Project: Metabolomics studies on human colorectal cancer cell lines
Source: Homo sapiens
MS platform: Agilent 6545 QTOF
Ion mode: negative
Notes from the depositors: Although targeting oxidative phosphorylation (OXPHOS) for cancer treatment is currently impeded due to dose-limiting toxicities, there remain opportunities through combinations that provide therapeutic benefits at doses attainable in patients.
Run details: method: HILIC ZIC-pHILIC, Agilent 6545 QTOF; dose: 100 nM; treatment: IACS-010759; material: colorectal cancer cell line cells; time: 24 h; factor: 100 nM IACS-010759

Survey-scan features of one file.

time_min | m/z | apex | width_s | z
28.74 | 92.996 | 3.9e3 | 3 | -
28.74 | 128.997 | 3.8e3 | 4 | -
28.74 | 322.976 | 3.8e3 | 7 | -
28.74 | 412.092 | 3.8e3 | 11 | -
28.74 | 286.931 | 3.8e3 | 3 | -
28.74 | 245.004 | 3.5e3 | 7 | -
28.74 | 240.995 | 3.4e3 | 3 | -
28.74 | 139.999 | 3.4e3 | 4 | -
28.74 | 268.993 | 2.5e3 | 4 | -
28.74 | 268.009 | 2.5e3 | 6 | -
28.74 | 210.949 | 2.4e3 | 3 | -
28.74 | 437.087 | 2.4e3 | 3 | -
28.74 | 290.989 | 2.4e3 | 3 | -
28.74 | 428.837 | 2.3e3 | 3 | -
28.74 | 144.992 | 2.3e3 | 3 | -
28.75 | 288.993 | 9.9e3 | 6 | -
28.75 | 196.906 | 9.5e3 | 4 | -
28.75 | 181.006 | 8.5e3 | 6 | -
28.75 | 466.867 | 7.6e3 | 4 | -
28.75 | 281.002 | 6.6e3 | 6 | -
28.75 | 438.964 | 4.6e3 | 5 | -
28.75 | 222.983 | 3.7e3 | 3 | -
28.75 | 545.106 | 3.5e3 | 5 | -
28.75 | 228.990 | 3.5e3 | 5 | -
28.75 | 376.855 | 3.4e3 | 6 | -
28.75 | 295.001 | 3.0e3 | 7 | -
28.76 | 640.831 | 1.1e4 | 5 | 1
28.76 | 648.816 | 1.1e4 | 5 | 1
28.76 | 95.992 | 1.0e4 | 6 | -
28.76 | 614.837 | 9.6e3 | 4 | 1
28.76 | 413.823 | 9.0e3 | 4 | -
28.76 | 432.884 | 8.4e3 | 3 | -
28.76 | 491.855 | 8.0e3 | 3 | -
28.76 | 606.853 | 8.0e3 | 4 | -
28.76 | 551.822 | 7.7e3 | 3 | -
28.76 | 637.786 | 7.3e3 | 4 | -
28.76 | 744.801 | 7.2e3 | 4 | 1
28.76 | 718.809 | 7.0e3 | 4 | 1
28.76 | 594.775 | 6.9e3 | 3 | -
28.76 | 78.968 | 6.6e3 | 6 | -
28.76 | 587.851 | 6.4e3 | 4 | -
28.76 | 318.908 | 6.2e3 | 4 | -
28.76 | 569.837 | 5.9e3 | 3 | -
28.76 | 559.810 | 5.4e3 | 3 | -
28.76 | 613.839 | 5.4e3 | 3 | -
28.76 | 417.872 | 5.3e3 | 5 | -
28.76 | 77.981 | 4.9e3 | 5 | -
28.76 | 612.787 | 4.8e3 | 3 | -
28.76 | 848.769 | 4.8e3 | 3 | -
28.76 | 516.797 | 4.7e3 | 3 | -
28.76 | 400.864 | 4.7e3 | 3 | -
28.76 | 769.795 | 4.6e3 | 4 | -
28.76 | 630.800 | 4.5e3 | 3 | -
28.76 | 594.825 | 4.5e3 | 3 | -
28.76 | 275.881 | 4.4e3 | 5 | -
28.76 | 509.869 | 4.4e3 | 3 | -
28.76 | 822.780 | 4.3e3 | 3 | -
28.76 | 276.930 | 4.3e3 | 6 | -
28.76 | 576.822 | 3.7e3 | 3 | -
28.76 | 362.894 | 3.2e3 | 22 | -
28.76 | 214.931 | 3.1e3 | 30 | -
28.76 | 340.894 | 3.1e3 | 5 | -
28.76 | 418.871 | 3.0e3 | 4 | -
28.78 | 490.801 | 1.1e4 | 4 | 1
28.78 | 752.784 | 1.0e4 | 4 | -
28.78 | 760.767 | 9.8e3 | 3 | 1
28.78 | 655.795 | 9.3e3 | 4 | -
28.78 | 560.804 | 9.3e3 | 4 | 1
28.78 | 726.794 | 9.2e3 | 4 | 1
28.78 | 856.754 | 8.7e3 | 3 | 1
28.78 | 681.792 | 8.4e3 | 3 | -
28.78 | 882.749 | 8.3e3 | 3 | 1
28.78 | 77.970 | 8.2e3 | 5 | -
28.78 | 753.783 | 8.0e3 | 3 | 1
28.78 | 796.787 | 7.2e3 | 4 | 1
28.78 | 379.907 | 7.1e3 | 6 | -
28.78 | 770.794 | 7.1e3 | 4 | 1
28.78 | 516.852 | 6.7e3 | 4 | -
28.78 | 604.811 | 6.5e3 | 4 | 1
28.78 | 380.925 | 6.3e3 | 6 | -
28.78 | 543.847 | 6.3e3 | 5 | -
28.78 | 734.773 | 6.0e3 | 4 | 1
28.78 | 759.768 | 6.0e3 | 3 | -
28.78 | 881.751 | 5.7e3 | 3 | -
28.78 | 684.820 | 5.6e3 | 3 | -
28.78 | 874.763 | 5.6e3 | 3 | -
28.78 | 855.755 | 5.4e3 | 3 | -
28.78 | 691.818 | 5.4e3 | 4 | -
28.78 | 665.827 | 5.2e3 | 5 | -
28.78 | 751.786 | 5.1e3 | 4 | -
28.78 | 830.762 | 5.1e3 | 3 | 1
28.78 | 698.804 | 5.0e3 | 3 | -
28.78 | 78.978 | 4.6e3 | 5 | -
28.78 | 960.727 | 4.4e3 | 3 | 1
28.78 | 717.810 | 4.3e3 | 3 | -
28.78 | 603.813 | 4.1e3 | 4 | -
28.78 | 838.746 | 4.0e3 | 3 | -
28.78 | 795.789 | 3.9e3 | 3 | -
28.78 | 448.848 | 3.8e3 | 3 | -
28.78 | 864.740 | 3.7e3 | 3 | -
